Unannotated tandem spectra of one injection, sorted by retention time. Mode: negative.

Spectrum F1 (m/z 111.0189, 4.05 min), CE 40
53.4863, int 140
62.4930, int 131
111.0192, int 999

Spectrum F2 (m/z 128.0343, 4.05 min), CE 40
80.0717, int 137
128.0343, int 999

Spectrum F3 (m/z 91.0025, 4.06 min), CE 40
69.5708, int 937
77.3655, int 933
80.0802, int 999

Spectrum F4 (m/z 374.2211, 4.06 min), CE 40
53.6186, int 76
303.1003, int 69
374.2217, int 999

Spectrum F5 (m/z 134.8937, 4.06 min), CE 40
92.0245, int 325
99.9248, int 47
134.8936, int 999

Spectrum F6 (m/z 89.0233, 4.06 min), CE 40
71.0128, int 27
87.0070, int 24
89.0233, int 999

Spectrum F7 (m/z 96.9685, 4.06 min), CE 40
78.9580, int 999
79.9562, int 117
80.0657, int 42

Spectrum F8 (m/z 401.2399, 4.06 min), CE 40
61.9873, int 999
126.9517, int 43
215.5744, int 51
303.1095, int 52

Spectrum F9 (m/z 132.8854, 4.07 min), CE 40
80.0635, int 45
92.0245, int 363
104.9850, int 57
115.9195, int 92
132.8856, int 999

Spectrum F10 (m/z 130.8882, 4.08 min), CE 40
60.8774, int 17
95.8202, int 18
102.9875, int 73
130.8882, int 999

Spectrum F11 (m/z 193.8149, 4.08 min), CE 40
61.9874, int 15
158.8459, int 103
160.8412, int 999
160.8900, int 13
193.8140, int 44

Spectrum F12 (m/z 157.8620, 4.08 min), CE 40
61.9872, int 223
70.9978, int 108
86.9928, int 188
87.9936, int 17
100.9319, int 15
102.9876, int 316
103.9884, int 17
114.9877, int 181
115.9194, int 14
122.8930, int 23
125.8727, int 61
127.8697, int 30
130.9826, int 999
131.0179, int 14
131.9833, int 65
141.8676, int 13
157.8628, int 100

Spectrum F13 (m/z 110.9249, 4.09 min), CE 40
110.9248, int 999
111.0190, int 845

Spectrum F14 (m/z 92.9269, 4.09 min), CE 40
92.9269, int 999

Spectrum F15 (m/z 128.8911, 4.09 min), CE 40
61.9871, int 23
88.0391, int 37
102.9878, int 61
128.8912, int 999

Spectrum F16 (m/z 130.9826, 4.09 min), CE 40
86.9927, int 229
102.9871, int 999
115.9189, int 374

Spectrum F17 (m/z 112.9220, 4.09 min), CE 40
68.9945, int 160
97.9307, int 145
102.9876, int 237
112.9222, int 999

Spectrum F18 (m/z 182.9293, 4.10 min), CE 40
61.9872, int 999
146.9695, int 39
148.9672, int 24
182.9293, int 514

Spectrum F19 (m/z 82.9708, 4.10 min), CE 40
56.0060, int 999
66.0589, int 872
67.8983, int 773
71.9167, int 978
79.9232, int 800

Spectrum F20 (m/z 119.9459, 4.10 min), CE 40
61.9872, int 999
76.9644, int 112
92.9584, int 779
118.4066, int 85

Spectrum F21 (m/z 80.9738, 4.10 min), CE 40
51.9980, int 999
75.5303, int 869

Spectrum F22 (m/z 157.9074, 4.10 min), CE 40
61.9872, int 221
70.9978, int 95
86.9927, int 202
100.9326, int 17
102.9876, int 286
103.9880, int 17
114.9876, int 183
115.9193, int 13
115.9883, int 14
122.8932, int 18
125.8725, int 61
127.8688, int 30
130.9584, int 11
130.9826, int 999
131.0177, int 15
131.9836, int 73
141.8671, int 19
157.9072, int 170

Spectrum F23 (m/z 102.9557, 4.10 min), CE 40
74.9931, int 906
80.0710, int 792
92.9590, int 999

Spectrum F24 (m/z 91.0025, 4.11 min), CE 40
54.8153, int 984
71.2086, int 999

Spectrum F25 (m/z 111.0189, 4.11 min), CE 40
55.0498, int 148
56.2031, int 141
68.5785, int 127
111.0194, int 999

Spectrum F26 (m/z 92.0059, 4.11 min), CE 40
80.1373, int 999

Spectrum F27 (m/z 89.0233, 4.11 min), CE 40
71.0128, int 29
87.0078, int 17
89.0234, int 999

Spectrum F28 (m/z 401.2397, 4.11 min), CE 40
61.9872, int 999
93.9700, int 24
111.9286, int 24
129.8736, int 32
150.0520, int 23
267.7505, int 27

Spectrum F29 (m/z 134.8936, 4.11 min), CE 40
92.0242, int 313
99.9243, int 47
134.8941, int 999

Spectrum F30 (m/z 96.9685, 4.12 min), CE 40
78.9579, int 999
79.9564, int 96

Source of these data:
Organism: Homo sapiens
Instrument: Thermo Q Exactive HF-X Orbitrap
Genotype: non-targeting control shRNA
Material: gastric cancer cells
Method: negative ion mode
Strain: SNU-668 Erastin-resistant
This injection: sample source: NC4; treatment: Control
Project: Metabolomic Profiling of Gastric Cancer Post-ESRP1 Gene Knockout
